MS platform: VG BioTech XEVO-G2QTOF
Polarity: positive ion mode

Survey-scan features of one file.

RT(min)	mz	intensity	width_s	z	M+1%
5.39	512.198	5.5e2	0	-	-
5.39	186.955	3.4e2	2	-	-
5.39	167.144	3.8e2	1	-	-
5.40	112.017	4.4e2	3	-	-
5.40	128.950	3.6e2	2	-	-
5.40	593.165	2.8e2	1	-	-
5.40	112.018	4.0e2	3	-	-
5.40	155.106	4.1e2	1	-	-
5.40	186.957	3.8e2	2	-	-
5.40	185.153	3.6e2	1	-	-
5.41	169.976	3.6e2	3	-	-
5.41	130.969	2.8e2	1	-	-
5.41	579.190	4.2e2	3	-	-
5.42	579.201	4.2e2	1	-	-
5.42	110.019	4.8e2	2	-	-
5.42	155.112	3.1e2	1	-	-
5.43	130.966	4.1e2	3	-	-
5.44	567.207	6.4e2	2	1	24
5.44	488.207	3.3e2	1	-	-
5.44	291.042	2.8e2	3	-	-
5.44	259.081	5.6e2	3	-	-
5.45	163.058	3.7e2	1	-	-
5.45	309.008	5.3e2	2	-	-
5.45	488.194	7.1e2	2	-	-
5.45	639.197	3.7e2	1	-	-
5.45	471.225	3.0e2	1	-	-
5.45	607.147	4.0e2	2	1	37
5.45	492.279	4.6e2	1	-	-
5.45	914.489	4.1e2	1	-	-
5.45	367.033	3.9e2	1	-	-
5.45	127.038	3.8e2	2	-	-
5.45	807.347	2.8e2	1	-	-
5.46	97.029	3.4e2	3	-	-
5.46	81.071	2.7e2	0	-	-
5.46	241.071	4.2e2	1	-	-
5.46	186.953	2.8e2	2	-	-
5.46	555.136	3.2e2	3	-	-
5.47	145.050	4.0e2	2	-	-
5.47	510.193	3.7e2	1	-	-
5.47	823.348	3.0e2	1	-	-
5.47	566.205	5.0e2	1	-	-
5.47	488.207	3.5e2	1	-	-
5.47	495.294	3.3e2	1	-	-
5.47	492.292	3.1e2	1	-	-
5.47	639.189	5.2e2	3	-	-
5.47	169.976	3.7e2	2	-	-
5.47	112.017	4.5e2	1	-	-
5.47	492.271	3.3e2	1	-	-
5.47	607.159	3.7e2	1	-	-
5.47	128.949	3.3e2	1	-	-
5.47	307.006	3.2e2	1	-	-
5.48	566.221	6.0e2	1	1	29
5.48	555.124	3.6e2	1	-	-
5.49	510.188	5.1e2	1	-	-
5.50	763.114	3.0e2	1	1	47
5.50	627.170	6.1e2	1	-	-
5.50	593.168	5.5e2	2	-	-
5.50	466.269	3.3e2	0	-	-
5.51	547.203	6.0e2	1	-	-
5.51	763.141	3.6e2	1	-	-
5.51	566.213	6.2e2	1	-	-
5.51	547.221	3.0e2	1	-	-
5.51	1251.316	4.2e2	1	-	-
5.52	765.134	3.0e2	1	-	-
5.52	763.128	6.7e2	1	-	-
5.52	1153.366	6.2e2	1	1	31
5.52	1154.347	3.0e2	3	-	-
5.52	566.196	3.4e2	1	1	44
5.52	1170.318	2.9e2	1	-	-
5.52	1072.404	2.8e2	1	-	-
5.52	607.150	6.3e2	2	-	-
5.52	224.164	2.8e2	2	-	-
5.52	1071.376	3.3e2	2	-	-
5.52	1171.344	3.0e2	1	-	-
5.52	1252.310	3.1e2	0	-	-
5.52	1251.272	2.9e2	1	-	-
5.53	566.223	4.3e2	1	1	41
5.53	763.143	4.2e2	1	-	-
5.53	530.202	3.4e2	4	-	-
5.53	511.192	3.8e2	2	-	-
5.53	1250.274	3.6e2	1	-	-
5.53	764.134	2.8e2	2	-	-
5.53	607.141	6.7e2	1	-	-
5.53	1251.302	6.5e2	2	-	-
5.53	1053.394	5.0e2	1	1	49
5.53	765.121	4.2e2	2	-	-
5.53	1252.322	2.8e2	2	-	-
5.54	153.126	4.4e2	2	-	-
5.54	1053.362	4.3e2	2	-	-
5.54	761.123	3.2e2	2	-	-
5.54	569.219	3.1e2	1	-	-
5.54	566.209	2.8e2	1	-	-
5.54	628.152	3.6e2	1	-	-
5.54	1170.367	5.8e2	2	-	-
5.54	1170.328	3.2e2	1	-	-
5.54	547.212	6.1e2	2	-	-
5.54	1154.320	3.4e2	1	-	-
5.55	1170.394	3.5e2	1	-	-
5.55	153.130	2.8e2	1	-	-
5.56	500.201	2.8e2	2	-	-
5.56	1250.289	5.9e2	1	-	-
5.56	763.119	5.4e2	3	-	-
5.56	761.134	3.1e2	2	-	-
5.56	565.198	3.6e2	1	-	-
5.56	1250.327	4.8e2	1	-	-
5.56	525.266	3.2e2	1	-	-
5.57	1153.367	3.3e2	1	-	-
5.57	569.216	3.2e2	1	-	-
5.57	608.141	3.5e2	1	-	-
5.57	765.116	3.5e2	0	-	-
5.57	547.204	5.0e2	2	-	-
5.57	568.217	3.4e2	1	-	-
5.58	565.192	2.8e2	1	-	-
5.58	1169.324	3.6e2	1	-	-
5.58	510.177	4.9e2	1	-	-
5.59	627.172	6.3e2	1	-	-
5.59	765.137	3.6e2	2	-	-
5.59	628.161	3.4e2	0	-	-
5.59	568.206	3.1e2	1	-	-
5.59	510.195	2.8e2	1	-	-
5.60	546.186	4.7e2	1	-	-
5.60	465.191	2.9e2	1	-	-
5.60	499.193	3.8e2	1	-	-
5.60	529.183	3.7e2	1	-	-
5.60	1249.307	3.3e2	1	-	-
5.60	666.195	3.1e2	1	-	-
5.61	627.163	4.3e2	1	-	-
5.61	579.195	3.8e2	1	-	-
5.62	529.199	4.9e2	1	-	-
5.62	674.208	3.4e2	1	-	-
5.62	499.196	2.8e2	1	-	-
5.62	128.950	2.8e2	3	-	-
5.62	528.210	3.6e2	1	-	-
5.63	674.224	5.5e2	1	-	-
5.63	186.955	3.8e2	2	-	-
5.63	139.111	3.4e2	8	-	-
5.63	182.984	2.9e2	1	-	-
5.63	674.231	4.7e2	1	-	-
5.64	579.193	4.1e2	1	-	-
5.64	545.194	2.8e2	2	-	-
5.64	625.144	7.2e2	1	-	-
5.64	579.181	3.2e2	1	-	-
5.64	169.974	2.7e2	1	-	-
5.65	1290.158	3.3e2	1	-	-
5.65	967.619	2.9e2	2	-	-
5.65	967.872	2.8e2	1	-	-
5.65	1289.510	4.0e2	2	-	-
5.66	589.256	2.8e2	1	-	-
5.66	1289.845	3.5e2	2	-	-
5.66	589.276	3.2e2	1	-	-
5.66	110.020	5.2e2	3	-	-
5.66	1289.487	3.3e2	2	1	81
5.67	128.950	3.5e2	3	-	-
5.67	169.977	4.6e2	4	-	-
5.67	1289.815	2.8e2	2	1	52
5.68	153.127	3.0e2	2	-	-
5.68	158.001	3.0e2	1	-	-
5.68	588.270	4.5e2	1	-	-
5.68	528.209	3.1e2	3	-	-
5.69	544.211	4.8e2	1	-	-
5.69	493.184	3.3e2	0	-	-
5.69	969.645	2.8e2	1	-	-
5.69	209.151	2.8e2	1	-	-
5.69	491.178	6.0e2	2	-	-
5.69	512.203	3.9e2	1	-	-
5.69	491.167	6.5e2	2	-	-
5.70	565.145	5.6e2	1	1	42
5.70	528.190	5.4e2	3	-	-
5.70	544.217	5.2e2	3	-	-
5.70	169.979	2.9e2	2	-	-
5.71	493.189	4.4e2	1	1	24
5.71	637.321	3.9e2	2	-	-
5.71	1108.012	3.4e2	3	-	-
5.71	1107.883	2.8e2	0	-	-
5.72	528.199	5.2e2	1	-	-
5.72	491.170	3.5e2	2	-	-
5.72	493.181	7.0e2	2	1	23
5.72	567.162	3.6e2	1	-	-
5.72	625.153	3.1e2	2	-	-
5.74	511.213	3.7e2	1	-	-
5.75	606.243	3.4e2	3	-	-
5.75	153.129	3.0e2	4	-	-
5.75	130.966	4.0e2	2	-	-
5.76	690.226	3.9e2	3	1	65
5.76	112.018	6.3e2	6	-	-
5.76	511.186	3.1e2	1	-	-
5.77	547.201	5.5e2	2	1	29
5.77	139.987	2.9e2	2	-	-
5.77	209.152	2.9e2	1	-	-
5.77	248.941	4.7e2	1	-	-
5.77	504.219	3.0e2	0	-	-
5.78	598.208	3.7e2	1	-	-
5.78	139.109	3.6e2	1	-	-
5.78	969.905	2.8e2	1	-	-
5.79	128.950	3.1e2	2	-	-
5.79	169.977	3.4e2	2	-	-
5.79	529.215	2.8e2	1	-	-
5.79	969.657	3.4e2	1	-	-
5.79	248.939	3.6e2	2	-	-
5.80	139.988	2.8e2	0	-	-
5.81	169.975	3.1e2	1	-	-
5.81	598.200	3.7e2	2	-	-
5.81	969.896	2.9e2	1	-	-
5.82	130.966	4.2e2	1	-	-
5.82	186.955	3.4e2	3	-	-
5.83	169.979	4.1e2	1	-	-
5.83	112.016	3.1e2	1	-	-
5.84	149.931	3.1e2	0	-	-
5.85	158.963	6.4e2	1	-	-
5.85	745.135	2.9e2	2	-	-
5.85	1139.392	2.8e2	1	-	-
5.85	485.202	5.7e2	1	-	-
5.85	1139.331	2.8e2	1	-	-
5.86	591.156	3.8e2	1	-	-
5.86	745.149	2.8e2	1	-	-
5.86	749.114	5.3e2	1	-	-
5.86	509.181	3.6e2	1	-	-
5.86	1119.382	4.7e2	1	-	-
5.86	112.018	2.9e2	1	-	-
5.86	1039.392	3.4e2	1	-	-
5.86	651.214	3.1e2	1	-	-
5.87	747.128	6.7e2	1	-	-
5.87	1021.373	6.0e2	1	-	-
5.87	513.203	3.9e2	1	-	-
5.87	721.109	3.0e2	1	-	-
5.87	531.202	3.9e2	2	1	36
5.87	591.148	3.5e2	4	-	-
5.87	1121.358	6.6e2	3	1	26
5.87	747.137	6.9e2	2	-	-
5.87	651.188	6.9e2	1	1	41
5.88	531.212	4.6e2	1	-	-
5.88	493.181	4.1e2	2	-	-
5.88	459.164	5.7e2	1	1	27
5.88	1219.331	3.5e2	1	-	-
5.88	1022.396	4.6e2	1	-	-
5.88	1217.315	7.1e2	2	-	-
5.88	1039.395	6.8e2	2	-	-
5.88	747.158	2.9e2	1	-	-
5.89	651.181	3.8e2	1	-	-
5.89	513.193	3.7e2	1	-	-
5.89	613.164	3.4e2	1	-	-
5.89	153.127	2.8e2	3	-	-
5.89	1218.309	4.6e2	2	-	-
5.89	1121.334	3.9e2	1	1	42
5.89	509.177	3.2e2	2	-	-
5.89	531.222	2.8e2	2	-	-
5.89	1217.353	4.2e2	1	-	-
5.90	1021.378	7.1e2	2	-	-
5.90	1219.310	3.1e2	1	-	-
5.90	1140.338	3.5e2	1	-	-
5.90	721.103	2.8e2	2	1	53
5.90	1040.379	3.9e2	1	-	-
5.90	465.192	2.9e2	1	-	-
5.90	1120.376	7.1e2	1	1	57
5.90	509.186	5.0e2	4	-	-
5.90	513.205	3.7e2	2	-	-
5.91	459.162	7.2e2	1	-	-
5.91	1120.332	5.1e2	1	-	-
5.91	493.185	3.6e2	1	-	-
5.91	1021.398	3.9e2	1	1	94
5.92	748.145	3.6e2	2	-	-
5.92	591.160	3.3e2	3	-	-
5.92	609.105	3.3e2	3	-	-
5.92	745.142	3.0e2	1	-	-
5.92	749.111	3.0e2	2	1	54
5.92	1217.331	4.0e2	1	-	-
5.93	158.959	5.3e2	1	-	-
5.93	509.171	3.4e2	1	-	-
5.93	485.209	7.2e2	1	-	-
5.93	749.129	2.9e2	4	-	-
5.93	530.214	2.8e2	1	-	-
5.94	1139.341	3.1e2	0	1	53
5.94	163.038	4.1e2	5	-	-
5.95	643.396	3.5e2	1	-	-
5.95	1138.390	4.4e2	1	-	-
5.95	485.204	3.6e2	1	-	-
5.95	1119.362	3.2e2	1	-	-
5.95	239.164	2.9e2	1	-	-
5.96	650.189	5.6e2	1	-	-
5.96	153.129	2.8e2	1	-	-
5.97	1137.340	2.8e2	1	-	-
5.97	169.976	3.0e2	2	-	-
5.98	611.177	6.8e2	1	1	23
5.99	484.199	4.2e2	1	-	-
5.99	600.277	2.8e2	0	-	-
5.99	947.396	2.7e2	1	-	-
6.00	1082.749	4.5e2	2	-	-
6.00	545.217	3.3e2	1	-	-
6.00	969.526	3.1e2	1	-	-
6.01	153.125	3.3e2	1	-	-
6.01	511.190	4.4e2	3	-	-
6.01	1082.889	4.8e2	0	-	-
6.01	610.173	4.4e2	2	-	-
6.01	128.951	2.9e2	2	-	-
6.01	1083.032	3.0e2	0	-	-
6.02	483.217	3.9e2	1	-	-
6.02	1082.611	3.6e2	4	-	-
6.02	511.199	4.2e2	2	-	-
6.02	572.244	4.0e2	3	-	-
6.02	1082.460	3.9e2	1	-	-
6.02	130.965	4.1e2	2	-	-
6.02	110.020	5.4e2	9	-	-
6.02	545.223	3.8e2	2	-	-
6.02	169.977	3.1e2	2	-	-
6.03	186.958	3.6e2	3	-	-
6.03	151.113	3.7e2	0	-	-
6.03	90.506	3.3e2	1	-	-
6.03	184.983	2.8e2	3	-	-
6.04	483.200	4.1e2	1	-	-
6.04	545.212	3.6e2	1	-	-
6.04	133.100	3.2e2	1	-	-
6.04	510.195	4.9e2	1	-	-
6.04	133.103	4.4e2	1	-	-
6.04	151.112	4.3e2	2	-	-
6.04	565.158	3.5e2	1	-	-
6.04	158.001	3.0e2	1	-	-
6.04	163.039	2.8e2	1	-	-
6.05	1082.748	3.9e2	1	-	-
6.05	133.100	4.5e2	1	-	-
6.05	1082.871	3.3e2	1	-	-
6.05	151.109	3.2e2	3	-	-
6.05	1082.331	2.8e2	1	-	-
6.05	483.192	2.8e2	1	-	-
6.05	1082.452	3.2e2	2	-	-
6.06	563.202	7.6e2	1	1	24
6.06	1082.730	3.3e2	1	-	-
6.06	184.986	3.0e2	1	-	-
6.06	1083.016	2.8e2	1	-	-
6.06	169.980	3.5e2	2	-	-
6.06	565.155	2.8e2	1	-	-
6.07	188.959	2.7e2	2	-	-
6.07	1082.587	4.6e2	1	-	-
6.08	1082.304	2.8e2	1	-	-
6.08	1262.860	2.9e2	1	-	-
6.09	1082.600	4.8e2	3	-	-
6.09	1082.895	4.1e2	2	-	-
6.09	128.950	3.6e2	3	-	-
6.10	1083.030	2.8e2	2	-	-
6.10	1082.763	3.0e2	1	-	-
6.11	1262.863	3.1e2	0	-	-
6.12	169.977	3.9e2	6	-	-
6.12	1082.604	3.2e2	3	-	-
6.12	184.985	2.9e2	0	-	-
6.12	213.145	5.4e2	1	-	-
6.12	1082.882	3.7e2	1	-	-
6.12	130.966	3.5e2	4	-	-
6.13	90.506	3.3e2	1	-	-
6.13	1082.748	4.7e2	1	-	-
6.13	609.162	2.8e2	1	-	-
6.13	128.951	3.0e2	3	-	-
6.13	213.150	3.7e2	1	-	-
6.13	1082.461	3.4e2	1	-	-
6.15	515.224	3.4e2	2	-	-
6.15	553.182	2.8e2	1	-	-
6.16	497.218	2.7e2	1	-	-
6.16	400.363	2.7e2	1	-	-
6.17	532.253	3.2e2	2	-	-
6.17	112.017	7.5e2	7	-	-
6.18	226.179	5.6e2	3	-	-
6.18	128.951	3.6e2	2	-	-
6.19	1082.888	3.5e2	1	-	-
6.19	184.983	3.0e2	1	-	-
6.20	511.195	3.5e2	2	-	-
6.20	110.019	5.5e2	3	-	-
6.20	186.956	3.9e2	5	-	-
6.21	226.183	4.3e2	1	-	-
6.22	1082.606	4.0e2	1	-	-
6.22	1082.463	4.6e2	1	-	-
6.22	1082.757	3.0e2	1	-	-
6.23	674.243	5.3e2	1	-	-
6.23	184.985	3.2e2	7	-	-
6.26	675.244	3.1e2	2	-	-
6.26	1082.586	3.0e2	2	-	-
6.28	169.977	3.7e2	6	-	-
6.28	128.951	2.9e2	1	-	-
6.28	110.020	5.3e2	6	-	-
6.28	674.224	4.4e2	1	-	-
6.28	153.128	3.8e2	1	-	-
6.28	600.299	7.4e2	1	-	-
6.29	169.123	3.0e2	1	-	-
6.30	708.352	4.1e2	1	-	-
6.30	128.948	3.3e2	1	-	-
6.31	708.385	4.9e2	1	-	-
6.31	708.373	6.4e2	2	-	-
6.31	1105.885	2.8e2	1	-	-
6.32	219.174	7.5e2	1	-	-
6.32	708.363	4.9e2	1	-	-
6.32	565.143	3.0e2	2	-	-
6.33	523.200	2.9e2	1	-	-
6.33	572.252	3.5e2	2	-	-
6.33	121.098	2.9e2	1	-	-
6.33	219.174	7.3e2	1	-	-
6.34	565.147	5.3e2	1	-	-
6.34	139.989	3.0e2	2	-	-
6.34	1105.884	2.8e2	1	-	-
6.34	130.964	3.4e2	3	-	-
6.34	153.130	4.0e2	1	-	-
6.34	121.102	3.3e2	2	-	-
6.35	153.126	3.7e2	1	-	-
6.35	224.164	2.8e2	1	-	-
